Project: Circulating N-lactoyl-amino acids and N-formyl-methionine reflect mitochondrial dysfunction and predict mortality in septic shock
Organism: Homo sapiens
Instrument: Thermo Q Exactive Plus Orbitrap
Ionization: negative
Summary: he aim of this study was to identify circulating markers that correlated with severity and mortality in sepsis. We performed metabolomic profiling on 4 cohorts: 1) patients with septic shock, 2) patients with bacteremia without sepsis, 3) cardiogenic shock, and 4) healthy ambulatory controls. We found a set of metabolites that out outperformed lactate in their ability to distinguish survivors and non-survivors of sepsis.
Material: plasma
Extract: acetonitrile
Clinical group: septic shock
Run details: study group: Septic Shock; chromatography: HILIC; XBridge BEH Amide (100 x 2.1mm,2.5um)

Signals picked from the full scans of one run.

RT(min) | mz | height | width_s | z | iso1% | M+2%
5.85 | 126.006 | 2.8e5 | 11 | - | - | -
5.85 | 897.508 | 2.5e5 | 33 | - | - | -
5.85 | 862.505 | 1.8e5 | 13 | - | - | -
5.85 | 469.369 | 1.7e5 | 11 | - | - | -
5.85 | 124.998 | 1.5e5 | 13 | - | - | -
5.85 | 686.520 | 1.4e5 | 10 | - | - | -
5.85 | 91.225 | 1.0e5 | 9 | - | - | -
5.87 | 961.047 | 6.5e5 | 21 | - | - | -
5.87 | 673.028 | 2.4e5 | 21 | - | - | -
5.87 | 833.485 | 2.2e5 | 8 | - | - | -
5.87 | 645.016 | 1.8e5 | 11 | - | - | -
5.87 | 727.521 | 1.6e5 | 8 | - | - | -
5.87 | 927.969 | 1.6e5 | 15 | - | - | -
5.87 | 468.694 | 1.3e5 | 8 | - | - | -
5.89 | 657.498 | 4.3e5 | 20 | - | - | -
5.89 | 801.086 | 3.3e5 | 6 | - | - | -
5.89 | 223.005 | 2.9e5 | 34 | - | - | -
5.89 | 932.026 | 2.7e5 | 16 | - | - | -
5.89 | 874.485 | 2.5e5 | 14 | - | - | -
5.89 | 73.002 | 2.1e5 | 23 | - | - | -
5.89 | 809.523 | 2.0e5 | 16 | - | - | -
5.89 | 140.009 | 1.9e5 | 25 | - | - | -
5.89 | 70.451 | 1.3e5 | 20 | - | - | -
5.89 | 71.160 | 9.3e4 | 9 | - | - | -
5.90 | 167.044 | 7.5e5 | 6 | - | - | -
5.90 | 719.083 | 6.4e5 | 7 | - | - | -
5.90 | 739.501 | 5.3e5 | 11 | - | - | -
5.90 | 304.848 | 5.1e5 | 14 | - | - | -
5.90 | 413.053 | 4.8e5 | 7 | - | - | -
5.90 | 331.050 | 4.7e5 | 6 | - | - | -
5.90 | 495.056 | 3.7e5 | 5 | - | - | -
5.90 | 386.777 | 3.0e5 | 13 | - | - | -
5.90 | 210.050 | 3.0e5 | 6 | - | - | -
5.90 | 661.041 | 2.9e5 | 5 | - | - | -
5.90 | 97.027 | 2.7e5 | 16 | - | - | -
5.90 | 823.010 | 1.7e5 | 17 | - | - | -
5.90 | 698.024 | 1.7e5 | 9 | - | - | -
5.90 | 659.061 | 1.2e5 | 5 | - | - | -
5.92 | 249.047 | 5.4e5 | 6 | - | - | -
5.92 | 128.035 | 4.5e5 | 8 | - | - | -
5.92 | 222.911 | 4.2e5 | 13 | - | - | -
5.92 | 821.503 | 2.7e5 | 14 | - | - | -
5.92 | 743.044 | 2.2e5 | 6 | - | - | -
5.92 | 289.011 | 1.8e5 | 26 | - | - | -
5.92 | 850.526 | 1.7e5 | 6 | - | - | -
5.92 | 374.015 | 1.4e5 | 26 | - | - | -
5.92 | 101.011 | 1.1e5 | 8 | - | - | -
5.94 | 258.047 | 5.4e5 | 7 | - | - | -
5.94 | 318.069 | 5.1e5 | 11 | - | - | -
5.94 | 422.054 | 2.7e5 | 11 | - | - | -
5.96 | 350.045 | 4.1e5 | 8 | - | - | -
5.96 | 223.129 | 4.0e5 | 7 | - | - | -
5.96 | 681.067 | 3.8e5 | 5 | - | - | -
5.96 | 176.044 | 3.1e5 | 9 | - | - | -
5.96 | 920.045 | 3.0e5 | 16 | - | - | -
5.96 | 387.275 | 2.9e5 | 8 | - | - | -
5.96 | 142.077 | 2.0e5 | 23 | - | - | -
5.96 | 494.995 | 1.9e5 | 23 | - | - | -
5.96 | 514.051 | 1.8e5 | 8 | - | - | -
5.96 | 109.041 | 1.3e5 | 10 | - | - | -
5.98 | 517.060 | 7.3e5 | 8 | - | - | -
5.98 | 239.077 | 6.8e5 | 7 | - | - | -
5.98 | 599.064 | 5.8e5 | 7 | - | - | -
5.98 | 268.042 | 3.7e5 | 7 | - | - | -
5.98 | 432.048 | 3.6e5 | 8 | - | - | -
5.98 | 340.050 | 3.5e5 | 10 | - | - | -
5.98 | 79.451 | 2.8e5 | 8 | - | - | -
5.98 | 265.017 | 2.3e5 | 33 | - | - | -
5.98 | 174.037 | 2.2e5 | 26 | - | - | -
5.98 | 701.023 | 1.9e5 | 20 | - | - | -
5.98 | 106.042 | 1.7e5 | 6 | - | - | -
5.98 | 564.077 | 1.4e5 | 8 | - | - | -
5.98 | 354.016 | 1.3e5 | 15 | - | - | -
6.00 | 211.030 | 3.6e5 | 5 | - | - | -
6.00 | 295.052 | 3.4e5 | 9 | - | - | -
6.00 | 751.982 | 1.6e5 | 11 | - | - | -
6.00 | 541.061 | 1.6e5 | 5 | - | - | -
6.00 | 845.465 | 1.5e5 | 6 | - | - | -
6.02 | 144.025 | 4.2e5 | 33 | - | - | -
6.02 | 459.059 | 2.7e5 | 8 | - | - | -
6.02 | 113.993 | 2.5e5 | 37 | - | - | -
6.02 | 183.014 | 1.9e5 | 30 | - | - | -
6.04 | 319.052 | 7.7e5 | 6 | - | - | -
6.04 | 193.035 | 3.1e5 | 6 | - | - | -
6.04 | 275.038 | 2.4e5 | 6 | - | - | -
6.04 | 93.010 | 8.8e4 | 9 | - | - | -
6.06 | 401.055 | 3.6e5 | 5 | - | - | -
6.06 | 639.956 | 2.2e5 | 18 | - | - | -
6.06 | 113.036 | 1.9e5 | 10 | - | - | -
6.06 | 126.017 | 1.3e5 | 14 | - | - | -
6.08 | 114.020 | 1.8e5 | 11 | - | - | -
6.08 | 124.998 | 1.5e5 | 18 | - | - | -
6.10 | 146.046 | 6.4e5 | 6 | - | - | -
6.10 | 131.083 | 4.3e5 | 5 | - | - | -
6.10 | 307.115 | 3.7e5 | 6 | - | - | -
6.10 | 250.031 | 2.8e5 | 7 | - | - | -
6.10 | 448.112 | 1.8e5 | 5 | - | - | -
6.10 | 173.053 | 1.5e5 | 9 | - | - | -
6.10 | 84.991 | 9.8e4 | 5 | - | - | -
6.12 | 455.129 | 7.7e5 | 5 | - | - | -
6.12 | 449.108 | 7.3e5 | 6 | - | - | -
6.12 | 256.091 | 6.0e5 | 5 | - | - | -
6.12 | 174.088 | 5.2e5 | 6 | - | - | -
6.12 | 368.977 | 4.4e5 | 22 | - | - | -
6.12 | 168.028 | 3.1e5 | 5 | - | - | -
6.12 | 338.095 | 2.5e5 | 5 | - | - | -
6.12 | 143.991 | 1.9e5 | 8 | - | - | -
6.12 | 373.126 | 1.7e5 | 5 | - | - | -
6.12 | 420.098 | 1.6e5 | 5 | - | - | -
6.13 | 236.016 | 1.1e5 | 8 | - | - | -
6.15 | 141.030 | 5.9e5 | 17 | - | - | -
6.15 | 347.020 | 3.4e5 | 11 | - | - | -
6.15 | 133.014 | 1.4e5 | 8 | - | - | -
6.15 | 109.986 | 1.2e5 | 13 | - | - | -
6.17 | 532.983 | 6.6e5 | 23 | - | - | -
6.17 | 450.980 | 5.5e5 | 24 | - | - | -
6.17 | 729.975 | 4.2e5 | 16 | 2 | 46 | -
6.17 | 81.991 | 3.5e5 | 21 | - | - | -
6.17 | 565.969 | 3.0e5 | 10 | - | - | -
6.17 | 868.925 | 2.3e5 | 13 | - | - | -
6.17 | 979.948 | 2.3e5 | 9 | - | - | -
6.17 | 483.133 | 8.7e4 | 5 | - | - | -
6.19 | 680.957 | 6.9e5 | 20 | - | - | -
6.19 | 822.006 | 6.0e5 | 8 | - | - | -
6.19 | 647.972 | 4.5e5 | 9 | - | - | -
6.19 | 223.131 | 4.2e5 | 11 | - | - | -
6.19 | 856.943 | 3.7e5 | 7 | - | - | -
6.19 | 770.976 | 2.9e5 | 8 | - | - | -
6.19 | 97.027 | 2.7e5 | 11 | - | - | -
6.19 | 884.956 | 2.6e5 | 16 | - | - | -
6.19 | 962.050 | 2.5e5 | 7 | - | - | -
6.19 | 845.465 | 2.3e5 | 9 | - | - | -
6.19 | 815.943 | 2.2e5 | 13 | - | - | -
6.19 | 782.956 | 2.2e5 | 9 | - | - | -
6.19 | 722.461 | 2.1e5 | 11 | - | - | -
6.19 | 802.953 | 2.1e5 | 26 | - | - | -
6.19 | 727.520 | 1.8e5 | 8 | - | - | -
6.19 | 272.013 | 1.8e5 | 9 | - | - | -
6.19 | 495.174 | 1.7e5 | 15 | - | - | -
6.19 | 126.006 | 1.5e5 | 15 | - | - | -
6.21 | 141.034 | 7.4e5 | 6 | - | - | -
6.21 | 778.992 | 6.7e5 | 18 | - | - | -
6.21 | 717.044 | 6.1e5 | 9 | - | - | -
6.21 | 698.500 | 5.0e5 | 9 | 2 | 48 | -
6.21 | 914.987 | 4.9e5 | 8 | - | - | -
6.21 | 533.992 | 4.6e5 | 9 | - | - | -
6.21 | 739.501 | 4.1e5 | 8 | - | - | -
6.21 | 606.970 | 4.0e5 | 7 | - | - | -
6.21 | 534.016 | 3.9e5 | 10 | - | - | -
6.21 | 635.991 | 3.7e5 | 9 | 2 | 41 | -
6.21 | 79.452 | 3.7e5 | 6 | - | - | -
6.21 | 598.955 | 3.1e5 | 22 | - | - | -
6.21 | 920.046 | 3.0e5 | 6 | - | - | -
6.21 | 804.464 | 2.9e5 | 14 | - | - | -
6.21 | 118.969 | 2.8e5 | 38 | - | - | -
6.21 | 108.007 | 2.4e5 | 23 | - | - | -
6.21 | 966.958 | 2.4e5 | 29 | - | - | -
6.21 | 897.946 | 2.4e5 | 21 | - | - | -
6.21 | 681.459 | 2.2e5 | 6 | - | - | -
6.21 | 280.979 | 1.7e5 | 18 | - | - | -
6.21 | 292.011 | 1.7e5 | 34 | - | - | -
6.21 | 88.563 | 1.7e5 | 7 | - | - | -
6.21 | 879.547 | 1.7e5 | 8 | - | - | -
6.21 | 468.693 | 1.6e5 | 16 | - | - | -
6.21 | 117.259 | 1.5e5 | 33 | - | - | -
6.21 | 123.956 | 1.1e5 | 8 | - | - | -
6.23 | 862.002 | 6.7e5 | 8 | - | - | -
6.23 | 721.959 | 6.2e5 | 8 | - | - | -
6.23 | 143.024 | 5.7e5 | 21 | - | - | -
6.23 | 305.047 | 5.3e5 | 34 | - | - | -
6.23 | 304.847 | 5.1e5 | 21 | - | - | -
6.23 | 768.021 | 4.8e5 | 7 | - | - | -
6.23 | 594.990 | 4.7e5 | 10 | - | - | -
6.23 | 891.025 | 3.8e5 | 6 | - | - | -
6.23 | 222.910 | 3.7e5 | 21 | - | - | -
6.23 | 575.495 | 3.5e5 | 8 | - | - | -
6.23 | 955.987 | 3.3e5 | 6 | - | - | -
6.23 | 628.477 | 3.3e5 | 13 | - | - | -
6.23 | 932.026 | 2.8e5 | 6 | - | - | -
6.23 | 950.927 | 2.5e5 | 16 | - | - | -
6.23 | 96.759 | 2.4e5 | 33 | - | - | -
6.23 | 874.485 | 2.4e5 | 7 | - | - | -
6.23 | 553.014 | 2.1e5 | 23 | - | - | -
6.23 | 648.473 | 1.7e5 | 16 | - | - | -
6.23 | 354.016 | 1.7e5 | 8 | - | - | -
6.23 | 226.027 | 1.2e5 | 21 | - | - | -
6.25 | 586.974 | 7.7e5 | 10 | - | - | -
6.25 | 182.013 | 7.5e5 | 38 | - | - | -
6.25 | 832.984 | 7.4e5 | 8 | 2 | 57 | -
6.25 | 803.962 | 6.0e5 | 9 | - | - | -
6.25 | 545.972 | 4.8e5 | 16 | - | - | -
6.25 | 688.973 | 4.5e5 | 9 | - | - | -
6.25 | 780.503 | 4.2e5 | 6 | 2 | 54 | -
6.25 | 710.481 | 4.1e5 | 9 | - | - | -
6.25 | 860.995 | 4.0e5 | 15 | - | - | -
6.25 | 792.484 | 3.9e5 | 9 | - | - | -
6.25 | 885.964 | 3.8e5 | 8 | 2 | 94 | -
6.25 | 850.023 | 3.8e5 | 5 | - | - | -
6.25 | 308.031 | 3.6e5 | 8 | - | - | -
6.25 | 106.986 | 3.2e5 | 14 | - | - | -
6.25 | 155.033 | 3.2e5 | 37 | - | - | -
6.25 | 387.279 | 3.1e5 | 10 | - | - | -
6.25 | 967.966 | 3.1e5 | 8 | - | - | -
6.25 | 73.002 | 2.8e5 | 7 | - | - | -
6.25 | 862.505 | 2.6e5 | 7 | - | - | -
6.25 | 587.476 | 2.6e5 | 17 | - | - | -
6.25 | 82.114 | 2.0e5 | 6 | - | - | -
6.25 | 374.004 | 1.2e5 | 6 | - | - | -
6.27 | 223.032 | 7.2e5 | 6 | - | - | -
6.27 | 141.001 | 6.9e5 | 8 | - | - | -
6.27 | 140.994 | 6.7e5 | 10 | - | - | -
6.27 | 305.202 | 5.0e5 | 17 | - | - | -
6.27 | 553.989 | 3.6e5 | 5 | - | - | -
6.27 | 944.006 | 3.3e5 | 10 | - | - | -
6.27 | 676.992 | 2.8e5 | 13 | - | - | -
6.29 | 745.051 | 7.4e5 | 3 | - | - | -
6.29 | 851.014 | 3.6e5 | 3 | - | - | -
6.29 | 126.017 | 1.3e5 | 23 | - | - | -
6.31 | 621.037 | 7.1e5 | 3 | 1 | 24 | -
6.31 | 71.014 | 6.0e5 | 6 | - | - | -
6.31 | 687.009 | 5.1e5 | 3 | 1 | 34 | -
6.31 | 118.041 | 4.8e5 | 5 | - | - | -
6.31 | 769.012 | 4.6e5 | 5 | - | - | -
6.31 | 143.035 | 4.3e5 | 3 | - | - | -
6.31 | 74.024 | 2.9e5 | 6 | - | - | -
6.31 | 703.040 | 2.7e5 | 3 | - | - | -
6.31 | 357.029 | 2.5e5 | 6 | - | - | -
6.31 | 97.030 | 1.7e5 | 3 | - | - | -
6.31 | 523.002 | 1.5e5 | 5 | - | - | -
6.31 | 253.032 | 1.5e5 | 8 | - | - | -
6.33 | 166.984 | 6.0e5 | 3 | - | - | -
6.33 | 85.005 | 5.4e5 | 29 | - | - | -
6.33 | 131.046 | 5.2e5 | 6 | - | - | -
6.33 | 217.030 | 4.3e5 | 3 | - | - | -
6.33 | 117.019 | 4.3e5 | 5 | - | - | -
6.33 | 539.033 | 4.1e5 | 5 | - | - | -
6.33 | 457.031 | 3.2e5 | 3 | - | - | -
6.33 | 733.051 | 3.2e5 | 3 | - | - | -
6.33 | 76.970 | 2.7e5 | 3 | - | - | -
6.33 | 605.005 | 2.2e5 | 3 | - | - | -
6.33 | 395.056 | 2.2e5 | 3 | - | - | -
6.33 | 515.098 | 2.1e5 | 3 | - | - | -
6.33 | 72.993 | 1.7e5 | 11 | - | - | -
6.33 | 87.045 | 1.6e5 | 305 | - | - | -
6.33 | 173.057 | 1.5e5 | 5 | - | - | -
6.33 | 176.044 | 1.5e5 | 8 | - | - | -
6.33 | 168.078 | 1.4e5 | 3 | - | - | -
6.33 | 268.055 | 1.3e5 | 3 | - | - | -
6.33 | 193.035 | 1.2e5 | 12 | - | - | -
6.33 | 102.020 | 1.2e5 | 8 | - | - | -
6.33 | 178.072 | 1.2e5 | 3 | - | - | -
6.33 | 316.115 | 1.1e5 | 7 | - | - | -
6.33 | 174.088 | 1.1e5 | 3 | - | - | -
6.33 | 90.019 | 1.1e5 | 40 | - | - | -
6.33 | 127.051 | 1.1e5 | 6 | - | - | -
6.33 | 105.019 | 9.3e4 | 11 | - | - | -
6.33 | 101.981 | 6.8e4 | 3 | - | - | -
6.35 | 627.112 | 6.9e5 | 5 | - | - | -
6.35 | 147.030 | 5.6e5 | 7 | - | - | -
6.35 | 165.040 | 4.0e5 | 12 | - | - | -
6.35 | 286.974 | 3.0e5 | 13 | - | - | -
6.35 | 122.025 | 2.6e5 | 35 | - | - | -
6.35 | 166.015 | 2.4e5 | 5 | - | - | -
6.35 | 351.009 | 2.1e5 | 7 | - | - | -
6.35 | 117.016 | 2.0e5 | 7 | - | - | -
6.35 | 201.025 | 2.0e5 | 8 | - | - | -
6.35 | 431.023 | 2.0e5 | 5 | - | - | -
6.35 | 261.073 | 1.8e5 | 5 | - | - | -
6.35 | 78.265 | 1.3e5 | 5 | - | - | -
6.35 | 112.040 | 1.0e5 | 5 | - | - | -
6.35 | 644.998 | 7.6e4 | 5 | - | - | -
6.35 | 240.001 | 5.6e4 | 5 | - | - | -
6.36 | 141.073 | 4.9e5 | 8 | - | - | -
6.36 | 129.019 | 3.6e5 | 10 | - | - | -
6.36 | 115.004 | 3.0e5 | 7 | - | - | -
6.36 | 389.126 | 2.4e5 | 11 | - | - | -
6.36 | 182.989 | 1.1e5 | 12 | - | - | -
6.36 | 312.873 | 1.0e5 | 6 | - | - | -
6.36 | 391.123 | 6.8e4 | 10 | - | - | -
6.36 | 153.999 | 6.6e4 | 4 | - | - | -
6.36 | 196.983 | 5.5e4 | 15 | - | - | -
6.36 | 391.001 | 4.3e4 | 5 | - | - | -
6.38 | 83.025 | 6.6e5 | 7 | - | - | -
6.38 | 101.025 | 4.7e5 | 29 | - | - | -
6.38 | 396.115 | 1.3e5 | 5 | - | - | -
6.38 | 134.919 | 6.1e4 | 5 | - | - | -
6.38 | 152.046 | 6.0e4 | 11 | - | - | -
6.38 | 94.030 | 6.0e4 | 19 | - | - | -
6.38 | 162.960 | 5.2e4 | 10 | - | - | -
6.40 | 204.971 | 4.5e5 | 13 | - | - | -
6.40 | 155.046 | 3.8e5 | 13 | - | - | -
6.40 | 80.012 | 1.3e5 | 13 | - | - | -
6.40 | 111.020 | 9.2e4 | 21 | - | - | -
6.40 | 127.948 | 6.6e4 | 5 | - | - | -
6.40 | 110.025 | 4.2e4 | 17 | - | - | -
6.40 | 132.020 | 3.8e4 | 16 | - | - | -
6.43 | 233.078 | 7.3e5 | 7 | 1 | 10 | -
6.43 | 100.986 | 7.0e5 | 16 | - | - | -
6.43 | 215.068 | 5.9e5 | 10 | 1 | 9 | -
6.43 | 255.060 | 2.4e5 | 9 | - | - | -
6.43 | 255.048 | 1.7e5 | 9 | - | - | -
6.43 | 352.946 | 1.4e5 | 12 | - | - | -
6.43 | 270.943 | 1.1e5 | 12 | - | - | -
6.43 | 277.042 | 1.0e5 | 9 | - | - | -
6.43 | 144.976 | 7.8e4 | 18 | - | - | -
6.43 | 474.941 | 6.4e4 | 7 | - | - | -
6.43 | 359.045 | 6.3e4 | 6 | - | - | -
6.43 | 191.056 | 5.8e4 | 11 | - | - | -
6.43 | 458.910 | 4.0e4 | 6 | - | - | -
6.45 | 508.219 | 1.8e5 | 11 | - | - | -
6.45 | 285.990 | 1.3e5 | 10 | - | - | -
6.45 | 434.949 | 1.1e5 | 12 | - | - | -
6.45 | 325.114 | 6.7e4 | 5 | - | - | -
6.45 | 171.041 | 6.1e4 | 11 | - | - | -
6.45 | 392.939 | 6.1e4 | 7 | - | - | -
6.45 | 188.939 | 5.9e4 | 10 | - | - | -
6.45 | 541.199 | 5.2e4 | 6 | - | - | -
6.45 | 622.916 | 4.1e4 | 6 | - | - | -
6.45 | 638.947 | 3.2e4 | 5 | - | - | -
6.45 | 388.123 | 3.1e4 | 7 | - | - | -
6.45 | 499.219 | 2.9e4 | 6 | - | - | -
6.47 | 172.958 | 5.5e5 | 9 | - | - | -
6.47 | 416.145 | 4.8e5 | 9 | - | - | -
6.47 | 96.959 | 4.3e5 | 9 | - | - | -
6.47 | 229.094 | 2.5e5 | 12 | - | - | -
6.47 | 435.153 | 1.0e5 | 7 | - | - | -
6.47 | 352.146 | 9.4e4 | 15 | - | - | -
6.47 | 154.947 | 9.1e4 | 7 | - | - | -
6.47 | 262.955 | 7.8e4 | 12 | - | - | -
6.47 | 173.957 | 6.3e4 | 7 | - | - | -
6.47 | 310.935 | 6.1e4 | 9 | - | - | -
6.47 | 146.966 | 5.4e4 | 7 | - | - | -
6.47 | 220.945 | 5.4e4 | 10 | - | - | -
6.47 | 415.142 | 5.3e4 | 7 | - | - | -
6.47 | 114.980 | 4.8e4 | 16 | - | - | -
6.47 | 556.944 | 4.6e4 | 6 | - | - | -
6.47 | 134.047 | 4.5e4 | 16 | - | - | -
6.47 | 540.913 | 4.3e4 | 5 | - | - | -
6.47 | 302.948 | 4.1e4 | 7 | - | - | -
6.47 | 239.040 | 3.3e4 | 6 | - | - | -
6.47 | 134.036 | 3.3e4 | 17 | - | - | -
6.47 | 384.951 | 3.2e4 | 5 | - | - | -
6.47 | 236.953 | 3.2e4 | 5 | - | - | -
6.47 | 311.097 | 3.2e4 | 7 | - | - | -
6.47 | 412.167 | 3.2e4 | 6 | - | - | -
6.47 | 135.971 | 2.8e4 | 15 | - | - | -
6.49 | 344.006 | 2.7e5 | 7 | - | - | -
6.49 | 117.929 | 6.4e4 | 16 | - | - | -
6.49 | 365.988 | 4.9e4 | 6 | - | - | -
6.49 | 340.002 | 3.9e4 | 9 | - | - | -
6.49 | 232.979 | 3.6e4 | 5 | - | - | -
6.49 | 174.955 | 3.6e4 | 6 | - | - | -
6.49 | 232.925 | 3.0e4 | 6 | - | - | -
6.51 | 318.020 | 2.3e5 | 10 | - | - | -
6.51 | 274.105 | 2.0e5 | 7 | - | - | -
6.51 | 79.957 | 1.3e5 | 5 | - | - | -
6.51 | 342.998 | 9.4e4 | 7 | - | - | -
6.51 | 100.004 | 6.6e4 | 16 | - | - | -
6.51 | 119.976 | 6.6e4 | 10 | - | - | -
6.51 | 388.913 | 5.0e4 | 7 | - | - | -
6.51 | 400.022 | 3.8e4 | 7 | - | - | -
6.51 | 118.918 | 3.6e4 | 12 | - | - | -
6.51 | 470.916 | 3.6e4 | 7 | - | - | -
6.51 | 153.031 | 3.5e4 | 14 | - | - | -
6.51 | 120.012 | 3.2e4 | 7 | - | - | -
6.51 | 84.951 | 3.2e4 | 14 | - | - | -
6.51 | 446.955 | 3.1e4 | 7 | - | - | -
6.51 | 99.926 | 3.0e4 | 11 | - | - | -
6.53 | 83.025 | 6.4e5 | 9 | - | - | -
6.53 | 282.948 | 4.0e5 | 7 | - | - | -
6.53 | 394.005 | 1.3e5 | 5 | - | - | -
6.53 | 364.951 | 9.0e4 | 7 | - | - | -
6.53 | 433.002 | 8.7e4 | 6 | - | - | -
6.53 | 202.941 | 7.0e4 | 7 | - | - | -
6.53 | 454.984 | 5.6e4 | 7 | - | - | -
6.53 | 129.092 | 5.2e4 | 18 | - | - | -
6.53 | 161.948 | 4.9e4 | 5 | - | - | -
6.53 | 106.041 | 4.7e4 | 16 | - | - | -
6.53 | 136.040 | 3.6e4 | 12 | - | - | -
6.53 | 137.996 | 3.1e4 | 15 | - | - | -
6.55 | 97.960 | 7.5e5 | 5 | - | - | -
6.55 | 98.965 | 7.4e5 | 5 | - | - | -
6.55 | 238.892 | 7.2e5 | 7 | - | - | -
6.55 | 260.873 | 5.6e5 | 7 | - | - | -
6.55 | 96.964 | 5.2e5 | 5 | - | - | -
6.55 | 336.859 | 4.7e5 | 5 | - | - | -
6.55 | 96.992 | 3.6e5 | 5 | - | - | -
6.55 | 88.988 | 3.3e5 | 6 | - | - | -
6.55 | 358.841 | 2.9e5 | 5 | - | - | -
6.55 | 96.964 | 2.8e5 | 6 | - | - | -
6.55 | 96.928 | 2.7e5 | 5 | - | - | -
6.55 | 342.877 | 2.6e5 | 7 | - | - | -
6.55 | 218.905 | 2.6e5 | 5 | - | - | -
6.55 | 456.808 | 2.5e5 | 5 | - | - | -
6.55 | 114.933 | 2.3e5 | 5 | - | - | -
6.55 | 402.805 | 2.3e5 | 5 | - | - | -
6.55 | 380.823 | 2.1e5 | 6 | - | - | -
6.55 | 149.009 | 2.0e5 | 6 | - | - | -
6.55 | 230.031 | 1.9e5 | 4 | - | - | -
6.55 | 411.020 | 1.8e5 | 6 | - | - | -
